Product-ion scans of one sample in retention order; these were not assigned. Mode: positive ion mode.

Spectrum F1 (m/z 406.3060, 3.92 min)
```text
77.041,"4";
79.063,"4";
93.063,"3";
106.071,"3";
107.078,"2";
108.084,"23";
109.090,"3";
123.073,"3";
124.079,"23";
132.084,"2";
134.064,"65";
135.068,"8";
136.079,"100";
137.084,"5";
152.075,"52";
153.079,"6";
172.070,"5";
186.124,"2";
194.149,"2";
300.237,"5";
370.276,"2";
388.293,"21"
```

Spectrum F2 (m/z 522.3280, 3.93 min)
```text
83.088,"4";
96.082,"7";
99.068,"15";
111.085,"8";
111.122,"6";
114.095,"100";
115.104,"8";
122.111,"4";
123.130,"6";
130.087,"6";
132.108,"7";
137.094,"4";
181.993,"5";
191.116,"7";
223.993,"4";
273.195,"4";
311.264,"29";
323.813,"4";
329.091,"4";
338.143,"8";
345.351,"10";
465.219,"4"
```

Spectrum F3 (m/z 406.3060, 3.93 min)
```text
77.043,"9";
93.061,"5";
108.085,"19";
123.067,"5";
124.080,"19";
131.088,"4";
134.063,"100";
135.069,"9";
136.080,"82";
137.082,"5";
138.069,"12";
152.075,"67";
153.086,"8";
154.092,"3";
174.094,"4";
188.102,"10";
228.112,"3";
244.135,"5";
261.135,"3";
388.293,"28";
389.301,"7";
390.323,"6"
```

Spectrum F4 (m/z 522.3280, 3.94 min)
```text
70.068,"6";
114.093,"100";
123.094,"7";
130.970,"10";
131.090,"8";
148.988,"25";
184.141,"7";
237.124,"7";
242.191,"19";
243.025,"8";
275.211,"12";
298.074,"6";
299.162,"13";
311.271,"40";
340.138,"6";
355.155,"7";
363.333,"10";
383.155,"13";
405.786,"7";
413.171,"8";
422.206,"7";
440.220,"10"
```

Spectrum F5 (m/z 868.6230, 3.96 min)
```text
95.050,"1";
164.078,"1";
165.080,"2";
166.090,"3";
195.094,"3";
236.102,"2";
254.106,"4";
254.218,"1";
272.122,"2";
690.547,"2";
764.560,"2";
782.570,"8";
783.578,"2";
800.578,"100";
801.582,"35";
802.583,"5";
818.569,"1";
819.588,"2";
850.615,"14";
851.611,"3";
851.647,"1";
852.595,"1"
```

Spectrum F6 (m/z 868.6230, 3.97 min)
```text
95.054,"4";
164.076,"2";
165.084,"6";
166.094,"2";
195.092,"2";
254.108,"5";
272.119,"5";
273.127,"2";
296.120,"2";
314.130,"7";
672.531,"1";
765.553,"1";
782.567,"9";
783.560,"4";
800.583,"100";
801.585,"41";
801.671,"1";
802.588,"11";
832.582,"2";
850.619,"16";
851.620,"9";
868.633,"1"
```

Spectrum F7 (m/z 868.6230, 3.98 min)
```text
95.051,"3";
110.062,"2";
164.082,"2";
165.082,"6";
166.089,"2";
208.109,"2";
236.097,"2";
237.096,"2";
254.109,"4";
254.199,"2";
272.120,"2";
314.134,"3";
782.569,"6";
783.558,"6";
800.582,"100";
800.827,"2";
801.584,"44";
802.577,"7";
843.366,"3";
850.614,"16";
851.623,"9";
852.719,"2"
```

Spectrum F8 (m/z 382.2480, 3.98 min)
```text
94.044,"11";
97.072,"5";
105.072,"10";
106.071,"11";
117.064,"6";
121.104,"5";
132.084,"5";
132.092,"6";
134.062,"45";
145.091,"15";
148.080,"5";
149.077,"5";
150.061,"100";
156.102,"6";
160.120,"6";
169.116,"6";
180.083,"8";
193.093,"7";
200.109,"9";
220.090,"7";
264.839,"10";
285.872,"7"
```

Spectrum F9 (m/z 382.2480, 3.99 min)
```text
71.053,"9";
81.057,"9";
86.067,"6";
91.055,"14";
93.075,"7";
104.879,"8";
106.074,"12";
116.059,"7";
131.077,"13";
133.103,"14";
134.062,"38";
143.088,"10";
144.085,"12";
145.090,"27";
147.127,"6";
148.083,"7";
150.061,"100";
159.105,"16";
175.122,"17";
197.129,"11";
200.113,"21";
244.145,"12"
```

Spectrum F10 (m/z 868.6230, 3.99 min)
```text
79.057,"2";
164.075,"2";
165.082,"3";
166.091,"3";
190.091,"2";
206.089,"2";
236.100,"2";
254.111,"6";
272.120,"6";
284.127,"2";
314.134,"6";
322.157,"2";
700.542,"3";
782.565,"11";
783.578,"4";
800.581,"100";
800.751,"2";
801.580,"52";
802.599,"12";
832.596,"4";
850.622,"20";
851.620,"8"
```

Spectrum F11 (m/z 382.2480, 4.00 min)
```text
70.069,"7";
91.053,"10";
116.059,"6";
121.108,"11";
129.099,"7";
131.078,"12";
133.055,"9";
133.104,"24";
134.066,"22";
135.122,"9";
144.086,"36";
150.060,"100";
151.061,"8";
156.086,"7";
159.124,"11";
171.079,"6";
174.060,"9";
197.128,"13";
198.138,"7";
200.115,"7";
240.146,"7";
364.240,"7"
```

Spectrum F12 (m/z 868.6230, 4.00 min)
```text
95.052,"6";
136.071,"3";
164.076,"4";
166.089,"3";
195.088,"6";
254.107,"4";
272.110,"3";
314.113,"3";
721.540,"3";
782.562,"13";
783.578,"8";
788.574,"3";
800.576,"100";
800.924,"4";
801.551,"6";
801.589,"25";
802.574,"16";
802.639,"3";
850.612,"18";
851.615,"4";
851.651,"3";
852.594,"3"
```

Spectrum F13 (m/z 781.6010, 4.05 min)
```text
124.080,"6";
142.091,"8";
167.098,"5";
196.101,"7";
214.114,"64";
215.117,"22";
216.115,"7";
232.123,"35";
233.126,"21";
234.130,"7";
250.135,"17";
251.139,"12";
252.136,"10";
274.134,"10";
275.134,"7";
744.583,"14";
745.579,"6";
761.589,"10";
762.592,"100";
763.587,"18";
779.598,"6";
781.604,"24"
```

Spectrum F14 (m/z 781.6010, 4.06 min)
```text
112.078,"5";
130.089,"7";
142.090,"8";
150.096,"6";
184.073,"4";
214.114,"50";
215.117,"20";
216.117,"5";
232.124,"20";
233.127,"21";
234.126,"7";
250.134,"10";
251.135,"25";
274.136,"9";
503.194,"5";
726.531,"6";
744.585,"26";
761.582,"7";
762.588,"100";
763.599,"16";
779.595,"11";
781.611,"24"
```

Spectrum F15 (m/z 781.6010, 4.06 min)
```text
124.081,"9";
124.131,"6";
130.086,"15";
142.089,"12";
166.091,"8";
196.103,"13";
214.114,"51";
215.117,"17";
216.121,"6";
232.124,"23";
233.125,"24";
234.125,"20";
250.135,"26";
251.137,"8";
274.129,"7";
275.141,"10";
292.151,"8";
726.577,"6";
744.578,"39";
762.589,"100";
763.604,"19";
781.609,"26"
```

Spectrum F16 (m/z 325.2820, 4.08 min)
```text
81.073,"3";
85.080,"11";
140.052,"2";
140.077,"5";
145.072,"7";
167.070,"10";
180.979,"3";
185.079,"4";
192.876,"7";
196.058,"8";
207.884,"11";
208.881,"3";
209.879,"100";
209.908,"5";
210.881,"8";
215.096,"2";
225.891,"7";
227.890,"53";
228.889,"9";
245.101,"5";
245.901,"7";
245.967,"3"
```

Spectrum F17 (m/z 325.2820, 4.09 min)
```text
70.063,"2";
83.091,"3";
85.080,"20";
96.946,"3";
113.040,"3";
119.086,"9";
140.053,"5";
141.057,"3";
166.055,"3";
167.068,"3";
176.968,"3";
185.074,"9";
196.070,"3";
198.939,"3";
207.878,"7";
209.880,"100";
210.875,"15";
225.894,"11";
227.889,"38";
227.913,"5";
240.240,"3";
245.899,"9"
```

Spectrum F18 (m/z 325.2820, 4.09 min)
```text
67.056,"3";
77.045,"2";
85.079,"15";
93.074,"2";
114.100,"2";
121.107,"2";
133.078,"6";
140.057,"3";
167.063,"8";
185.078,"9";
198.936,"4";
202.090,"2";
204.942,"2";
207.871,"3";
207.903,"8";
209.879,"100";
210.880,"8";
226.928,"6";
227.890,"38";
240.234,"4";
245.902,"2";
250.911,"5"
```

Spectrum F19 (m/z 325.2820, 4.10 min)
```text
70.069,"3";
85.079,"26";
88.043,"3";
93.076,"4";
107.064,"4";
120.072,"3";
136.125,"2";
149.081,"3";
167.062,"8";
167.081,"5";
185.068,"2";
192.880,"3";
207.883,"3";
209.879,"100";
209.906,"3";
210.877,"3";
215.072,"2";
227.891,"34";
230.017,"2";
241.878,"3";
245.897,"6";
268.293,"7"
```

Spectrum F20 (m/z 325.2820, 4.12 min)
```text
71.063,"3";
79.060,"3";
85.079,"21";
103.052,"4";
105.072,"4";
107.089,"4";
133.077,"2";
148.027,"3";
167.066,"3";
168.086,"2";
192.875,"2";
196.096,"2";
204.087,"2";
209.880,"100";
210.880,"5";
227.892,"41";
228.885,"9";
243.904,"4";
245.905,"8";
250.908,"3";
268.299,"6";
310.111,"2"
```

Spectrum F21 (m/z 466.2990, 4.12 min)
```text
69.073,"15";
79.054,"10";
81.074,"20";
83.091,"11";
93.073,"10";
95.089,"24";
97.106,"10";
98.988,"23";
107.088,"11";
121.106,"19";
135.123,"21";
149.137,"10";
155.010,"6";
207.972,"6";
294.279,"41";
325.282,"100";
326.282,"34";
330.811,"6";
347.809,"7";
347.826,"8";
348.831,"10";
365.837,"8"
```

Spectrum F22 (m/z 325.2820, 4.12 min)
```text
71.067,"5";
71.091,"3";
81.068,"4";
85.078,"37";
86.081,"6";
109.982,"2";
167.079,"2";
192.942,"2";
207.881,"9";
208.876,"8";
209.878,"100";
210.878,"15";
210.964,"2";
211.775,"3";
226.933,"6";
227.892,"29";
228.883,"2";
240.238,"12";
245.900,"4";
263.903,"10";
264.905,"6";
268.296,"3"
```

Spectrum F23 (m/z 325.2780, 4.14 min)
```text
57.050,"1";
83.086,"2";
85.079,"21";
88.024,"2";
107.075,"1";
109.015,"1";
116.061,"2";
131.084,"2";
167.070,"5";
189.073,"1";
192.877,"2";
207.882,"5";
207.893,"3";
209.877,"100";
210.877,"3";
211.854,"2";
215.148,"1";
226.260,"1";
227.888,"29";
243.930,"2";
268.281,"4";
269.316,"1"
```

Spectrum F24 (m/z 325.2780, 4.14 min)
```text
85.079,"22";
86.083,"2";
88.026,"17";
93.072,"4";
95.095,"3";
100.082,"2";
116.056,"6";
130.075,"3";
131.083,"2";
136.003,"2";
167.069,"10";
194.868,"2";
207.884,"4";
208.092,"7";
209.879,"100";
210.036,"2";
210.880,"5";
211.859,"2";
225.897,"6";
227.886,"26";
245.894,"4";
245.911,"2"
```

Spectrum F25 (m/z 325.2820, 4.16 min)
```text
59.992,"2";
75.049,"2";
85.080,"22";
88.025,"46";
93.069,"2";
95.013,"3";
110.068,"2";
112.053,"3";
116.057,"27";
131.087,"8";
139.883,"3";
177.984,"2";
207.885,"5";
209.879,"100";
210.882,"7";
210.958,"8";
225.892,"9";
227.887,"40";
228.902,"9";
245.903,"5";
268.293,"3";
312.114,"3"
```

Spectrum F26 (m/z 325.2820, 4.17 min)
```text
59.991,"3";
85.079,"25";
86.085,"3";
88.025,"100";
90.020,"3";
91.060,"3";
116.056,"43";
116.912,"3";
131.089,"3";
134.005,"3";
148.031,"6";
167.069,"3";
198.935,"2";
207.881,"5";
209.879,"62";
210.883,"4";
210.954,"3";
225.892,"5";
226.925,"3";
227.888,"25";
228.889,"2";
245.895,"3"
```

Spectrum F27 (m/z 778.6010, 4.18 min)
```text
112.082,"3";
116.056,"3";
130.090,"5";
142.091,"3";
150.096,"4";
166.092,"4";
196.103,"7";
214.113,"26";
232.123,"29";
233.127,"3";
250.134,"41";
251.140,"3";
262.131,"4";
274.131,"12";
292.148,"10";
742.564,"10";
742.597,"3";
743.572,"5";
760.585,"45";
761.587,"22";
762.583,"6";
778.595,"100"
```

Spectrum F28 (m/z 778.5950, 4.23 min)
```text
119.089,"5";
123.119,"6";
124.079,"15";
130.089,"8";
166.093,"7";
179.183,"6";
196.103,"14";
214.111,"70";
215.117,"6";
232.126,"45";
250.135,"43";
274.129,"10";
275.133,"7";
292.144,"21";
327.009,"9";
724.549,"9";
742.566,"12";
743.577,"16";
760.591,"54";
760.862,"6";
761.596,"20";
778.588,"100"
```

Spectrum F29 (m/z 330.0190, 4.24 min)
```text
59.991,"5";
59.995,"9";
60.000,"5";
83.867,"3";
88.024,"100";
89.015,"7";
89.031,"3";
90.022,"21";
116.057,"93";
117.059,"5";
118.048,"4";
121.926,"3";
148.027,"5";
209.877,"4";
210.120,"3";
210.878,"11";
211.873,"13";
228.887,"5";
229.886,"4";
230.969,"5";
246.895,"3";
247.910,"3"
```

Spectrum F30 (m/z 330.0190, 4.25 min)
```text
59.995,"4";
82.079,"2";
88.025,"100";
90.022,"17";
108.899,"6";
116.056,"49";
118.046,"4";
118.076,"3";
119.963,"6";
133.066,"5";
148.030,"8";
150.917,"7";
176.136,"3";
211.880,"11";
212.872,"4";
212.960,"4";
213.956,"3";
228.885,"4";
229.893,"6";
230.981,"2";
254.921,"3";
278.887,"4"
```

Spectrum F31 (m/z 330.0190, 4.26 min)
```text
59.992,"13";
61.990,"8";
88.026,"100";
88.078,"4";
90.019,"5";
91.058,"4";
95.090,"2";
116.056,"50";
118.053,"9";
119.059,"6";
123.084,"2";
169.950,"3";
180.971,"2";
184.941,"2";
209.874,"6";
210.880,"5";
211.877,"16";
211.956,"5";
212.952,"2";
222.074,"5";
229.888,"3";
277.232,"2"
```

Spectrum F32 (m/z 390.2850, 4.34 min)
```text
68.056,"1";
81.047,"37";
81.072,"1";
82.051,"3";
85.048,"2";
95.062,"13";
119.070,"2";
124.055,"1";
131.058,"1";
133.016,"1";
137.901,"2";
138.070,"100";
139.080,"5";
139.098,"2";
156.081,"3";
166.095,"1";
175.078,"1";
195.083,"4";
198.080,"1";
241.929,"2";
270.210,"1";
299.793,"1"
```

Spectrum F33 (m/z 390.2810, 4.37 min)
```text
81.049,"31";
81.055,"12";
81.060,"8";
95.063,"17";
105.074,"12";
106.064,"5";
113.073,"5";
119.090,"8";
137.081,"8";
138.071,"100";
139.074,"9";
140.080,"5";
144.091,"6";
149.024,"22";
149.061,"11";
153.866,"5";
156.075,"8";
156.089,"8";
184.081,"5";
270.837,"7";
287.871,"5";
356.860,"5"
```

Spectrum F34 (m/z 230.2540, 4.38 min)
```text
77.041,"35";
78.042,"8";
80.063,"5";
91.061,"7";
92.052,"6";
95.054,"24";
104.065,"5";
123.083,"7";
129.044,"5";
129.076,"8";
135.990,"7";
148.091,"11";
151.042,"100";
152.041,"17";
153.049,"4";
154.070,"7";
174.073,"5"
```

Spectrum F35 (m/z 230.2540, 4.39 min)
```text
77.041,"35";
78.988,"3";
79.054,"2";
80.032,"7";
95.053,"48";
96.055,"5";
97.056,"3";
105.039,"24";
105.065,"2";
106.040,"10";
108.024,"19";
118.067,"3";
121.110,"3";
123.055,"4";
137.021,"3";
139.059,"10";
151.043,"100";
152.044,"33";
152.058,"5";
153.051,"3";
160.114,"3";
209.878,"3"
```

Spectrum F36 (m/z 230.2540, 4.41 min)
```text
66.045,"2";
77.042,"32";
78.046,"5";
80.029,"3";
93.034,"2";
95.053,"36";
96.055,"3";
105.036,"22";
105.900,"1";
106.041,"2";
108.025,"10";
119.016,"1";
123.048,"3";
136.023,"1";
151.044,"100";
152.048,"13";
152.069,"2";
168.062,"3"
```

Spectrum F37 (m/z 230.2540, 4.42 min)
```text
77.042,"28";
78.045,"3";
80.028,"1";
93.036,"2";
95.053,"29";
96.055,"3";
105.038,"18";
106.041,"3";
108.025,"9";
109.027,"2";
123.049,"4";
136.019,"2";
139.058,"3";
151.044,"100";
151.147,"1";
152.048,"13"
```

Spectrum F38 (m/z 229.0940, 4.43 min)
```text
65.042,"2";
77.042,"29";
78.046,"2";
80.028,"1";
93.038,"1";
95.053,"35";
96.057,"1";
105.037,"24";
106.042,"1";
108.024,"14";
123.049,"3";
139.060,"1";
140.067,"1";
151.044,"100";
152.046,"7"
```

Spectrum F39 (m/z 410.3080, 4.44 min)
```text
81.049,"16";
81.951,"1";
82.055,"3";
87.050,"1";
93.051,"2";
95.064,"4";
100.077,"1";
105.035,"1";
111.126,"2";
138.070,"100";
138.105,"1";
139.078,"11";
156.079,"7";
156.089,"1";
157.086,"5";
185.083,"4";
191.996,"1";
206.953,"2";
264.978,"3";
300.034,"1";
312.984,"2";
391.229,"2"
```

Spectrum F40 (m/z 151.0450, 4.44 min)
```text
62.061,"4";
65.044,"38";
69.995,"5";
77.042,"5";
79.019,"5";
80.028,"20";
95.052,"51";
96.093,"4";
98.021,"5";
98.964,"5";
101.043,"5";
108.023,"100";
124.959,"5";
126.036,"5";
138.068,"6"
```

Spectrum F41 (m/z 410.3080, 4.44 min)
```text
68.055,"1";
81.048,"12";
81.110,"1";
85.112,"2";
95.065,"5";
111.085,"1";
114.039,"1";
124.045,"3";
138.070,"100";
139.067,"2";
139.076,"3";
156.080,"13";
170.073,"1";
171.091,"1";
182.074,"1";
235.141,"4";
250.176,"1";
252.029,"1";
267.232,"2";
324.377,"2";
394.421,"1";
410.313,"1"
```

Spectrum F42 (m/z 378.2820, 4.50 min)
```text
81.048,"23";
82.053,"2";
95.065,"12";
105.914,"1";
138.070,"100";
139.074,"13";
143.087,"1";
152.078,"1";
156.080,"6";
250.253,"3";
290.273,"1";
378.279,"3"
```

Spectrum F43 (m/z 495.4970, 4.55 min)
```text
96.086,"1";
98.064,"1";
112.079,"1";
122.104,"1";
124.083,"1";
140.113,"2";
177.961,"1";
198.224,"2";
199.980,"2";
212.246,"3";
220.213,"1";
224.252,"3";
236.263,"2";
266.255,"11";
267.254,"1";
268.262,"1";
284.258,"4";
455.320,"1";
470.155,"1";
470.174,"2";
470.185,"1";
495.497,"100"
```

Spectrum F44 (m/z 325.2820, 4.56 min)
```text
81.071,"4";
83.086,"2";
88.021,"2";
89.024,"2";
91.056,"6";
98.986,"2";
133.060,"2";
137.134,"2";
192.098,"2";
196.252,"3";
207.237,"3";
207.883,"5";
209.878,"100";
210.885,"9";
225.893,"2";
226.896,"2";
226.926,"2";
227.890,"36";
229.140,"2";
245.897,"13";
265.101,"2";
288.998,"2"
```

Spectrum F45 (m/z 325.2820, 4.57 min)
```text
77.042,"3";
88.026,"4";
91.054,"2";
93.075,"2";
107.094,"2";
164.992,"3";
174.060,"4";
189.080,"2";
192.875,"9";
198.932,"6";
207.881,"6";
209.879,"100";
210.873,"3";
210.889,"7";
211.042,"2";
222.912,"3";
225.891,"13";
227.878,"18";
227.892,"63";
228.880,"2";
245.894,"8";
305.020,"2"
```

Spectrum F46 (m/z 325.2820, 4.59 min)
```text
69.080,"2";
70.004,"2";
107.088,"5";
121.102,"2";
143.090,"5";
146.102,"2";
148.032,"2";
192.876,"9";
198.081,"3";
204.229,"4";
207.890,"6";
208.883,"2";
208.903,"2";
209.878,"100";
210.880,"13";
225.888,"4";
226.111,"2";
227.889,"33";
228.885,"8";
239.103,"5";
245.902,"11";
294.134,"3"
```

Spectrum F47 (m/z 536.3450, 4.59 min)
```text
67.055,"4";
79.057,"8";
81.073,"27";
83.057,"4";
83.088,"17";
91.057,"6";
93.074,"22";
95.090,"29";
97.066,"6";
97.105,"11";
107.089,"16";
109.104,"15";
111.082,"7";
114.094,"50";
115.097,"6";
121.105,"12";
123.120,"6";
135.120,"18";
149.140,"9";
161.942,"4";
325.280,"100";
326.282,"25"
```

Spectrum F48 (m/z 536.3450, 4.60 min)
```text
69.073,"12";
81.073,"10";
83.090,"11";
92.055,"8";
93.073,"12";
95.087,"13";
97.068,"10";
97.105,"8";
107.090,"17";
109.104,"12";
111.085,"5";
111.121,"14";
114.097,"44";
121.103,"7";
123.122,"14";
135.118,"20";
137.142,"5";
149.138,"12";
151.156,"5";
325.282,"100";
326.285,"26";
438.183,"7"
```

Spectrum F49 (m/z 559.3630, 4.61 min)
```text
78.046,"1";
79.057,"1";
95.088,"2";
111.098,"6";
124.098,"2";
125.004,"2";
136.076,"2";
137.085,"1";
137.111,"74";
138.117,"7";
148.078,"1";
155.123,"17";
156.128,"4";
176.056,"3";
217.082,"18";
218.080,"2";
235.091,"100";
236.101,"3";
276.896,"1";
325.273,"3";
326.292,"2";
486.777,"2"
```

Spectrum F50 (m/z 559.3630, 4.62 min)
```text
111.093,"4";
120.964,"2";
136.078,"2";
137.111,"50";
138.111,"1";
145.957,"1";
155.122,"12";
156.120,"1";
173.048,"1";
187.117,"1";
217.078,"7";
234.060,"1";
235.091,"100";
236.092,"4";
372.981,"1";
485.753,"2"
```

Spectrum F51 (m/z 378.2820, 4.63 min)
```text
68.058,"1";
81.048,"20";
82.057,"1";
95.062,"4";
96.060,"1";
116.062,"2";
122.067,"3";
124.053,"1";
138.069,"100";
139.071,"11";
140.075,"2";
154.066,"2";
156.078,"4";
165.048,"2";
360.253,"2"
```

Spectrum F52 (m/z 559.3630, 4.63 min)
```text
94.075,"1";
111.095,"5";
120.970,"1";
125.008,"3";
136.077,"1";
137.112,"39";
137.139,"2";
138.117,"10";
155.123,"16";
168.069,"1";
208.158,"1";
217.079,"12";
217.118,"1";
235.091,"100";
236.095,"16";
255.257,"2";
281.155,"1";
325.277,"2";
326.266,"1";
438.423,"1";
467.783,"1";
469.738,"7"
```

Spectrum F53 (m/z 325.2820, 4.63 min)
```text
69.004,"2";
109.093,"2";
110.084,"3";
111.057,"2";
112.082,"3";
131.072,"5";
146.070,"2";
162.095,"3";
186.225,"3";
192.873,"2";
207.890,"8";
209.878,"100";
210.883,"6";
227.890,"49";
228.892,"6";
242.112,"2";
245.902,"11";
268.914,"3";
293.259,"2"
```

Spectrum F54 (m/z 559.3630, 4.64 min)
```text
111.096,"3";
112.043,"2";
120.079,"2";
136.079,"2";
137.070,"2";
137.082,"2";
137.112,"46";
137.143,"5";
138.076,"3";
138.111,"2";
155.119,"19";
156.135,"3";
163.077,"2";
176.058,"2";
217.082,"18";
235.091,"100";
236.099,"2";
237.089,"2";
244.062,"3";
339.297,"2";
450.430,"3";
486.756,"2"
```

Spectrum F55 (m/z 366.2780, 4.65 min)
```text
67.057,"3";
79.053,"3";
81.049,"16";
95.066,"3";
97.078,"4";
109.101,"4";
111.087,"3";
135.098,"3";
138.070,"100";
139.074,"11";
156.079,"3";
157.091,"3";
212.925,"3";
218.107,"3";
240.241,"3";
269.845,"3";
285.118,"3";
287.859,"8";
289.846,"5";
318.746,"3";
324.322,"3";
357.094,"3"
```

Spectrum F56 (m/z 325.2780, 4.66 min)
```text
67.058,"2";
70.069,"3";
81.079,"3";
98.977,"4";
111.118,"4";
112.082,"3";
140.084,"3";
198.944,"5";
207.886,"11";
208.887,"4";
209.879,"100";
210.887,"20";
216.941,"4";
217.940,"3";
218.071,"3";
225.895,"5";
227.890,"82";
228.273,"3";
229.109,"3";
245.907,"9";
246.899,"3";
315.026,"4"
```

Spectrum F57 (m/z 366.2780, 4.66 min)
```text
81.050,"11";
83.064,"6";
95.066,"5";
98.981,"16";
99.059,"6";
106.075,"6";
134.061,"8";
134.076,"9";
136.084,"5";
138.070,"100";
139.070,"10";
141.119,"5";
143.085,"5";
156.082,"5";
156.171,"5";
156.955,"5";
175.944,"5";
180.000,"5";
232.224,"5";
287.853,"21";
305.873,"5";
324.346,"17"
```

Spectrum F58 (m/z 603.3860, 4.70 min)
```text
95.087,"1";
112.077,"1";
123.094,"6";
137.111,"4";
163.126,"18";
164.131,"5";
181.138,"10";
215.124,"1";
221.078,"4";
225.085,"1";
243.093,"7";
244.096,"1";
261.105,"100";
261.299,"1";
262.109,"15";
263.107,"3";
279.119,"6";
280.117,"2";
426.089,"1";
452.411,"2";
486.793,"1"
```

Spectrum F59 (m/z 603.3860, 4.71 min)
```text
95.085,"2";
123.100,"5";
137.109,"5";
147.102,"2";
163.128,"16";
164.130,"2";
165.130,"2";
181.137,"6";
181.158,"1";
182.146,"1";
221.073,"2";
222.082,"2";
243.090,"7";
244.104,"2";
261.106,"100";
262.110,"13";
270.868,"2";
279.116,"2";
325.278,"1";
451.420,"3";
486.753,"1"
```

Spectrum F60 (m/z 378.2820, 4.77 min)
```text
80.051,"3";
81.050,"26";
95.066,"7";
96.093,"3";
109.099,"13";
124.011,"3";
135.125,"3";
137.053,"4";
138.071,"100";
139.072,"4";
139.079,"5";
156.076,"3";
157.103,"4";
165.116,"3";
195.100,"4";
210.022,"4";
305.091,"3";
318.316,"3";
360.255,"3";
360.345,"3";
378.284,"11"
```

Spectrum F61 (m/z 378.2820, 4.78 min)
```text
81.047,"26";
100.124,"4";
108.082,"5";
117.061,"4";
132.108,"6";
138.070,"100";
139.060,"9";
139.073,"5";
148.124,"5";
156.079,"4";
162.085,"5";
177.074,"5";
179.189,"4";
182.168,"4";
220.135,"4";
233.093,"15";
291.164,"5";
335.356,"4";
336.854,"4"
```

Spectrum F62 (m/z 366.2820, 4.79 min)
```text
81.048,"61";
82.052,"4";
95.064,"3";
121.098,"11";
123.049,"3";
137.120,"3";
138.072,"100";
138.100,"11";
179.057,"4";
219.102,"6";
242.176,"3";
287.848,"10";
287.859,"3";
288.866,"5";
366.280,"5"
```

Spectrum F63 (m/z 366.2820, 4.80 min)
```text
67.058,"4";
81.049,"42";
88.079,"3";
93.070,"4";
94.055,"3";
95.062,"7";
95.090,"6";
120.084,"3";
121.035,"3";
131.094,"5";
138.071,"100";
156.085,"7";
183.035,"3";
185.053,"3";
202.099,"6";
216.950,"3";
222.002,"3";
287.849,"11";
289.845,"8";
291.825,"3";
324.333,"18";
353.189,"4"
```

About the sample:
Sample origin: Burkholderia glumae
MS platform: Xevo G2 Q-Tof
Preparation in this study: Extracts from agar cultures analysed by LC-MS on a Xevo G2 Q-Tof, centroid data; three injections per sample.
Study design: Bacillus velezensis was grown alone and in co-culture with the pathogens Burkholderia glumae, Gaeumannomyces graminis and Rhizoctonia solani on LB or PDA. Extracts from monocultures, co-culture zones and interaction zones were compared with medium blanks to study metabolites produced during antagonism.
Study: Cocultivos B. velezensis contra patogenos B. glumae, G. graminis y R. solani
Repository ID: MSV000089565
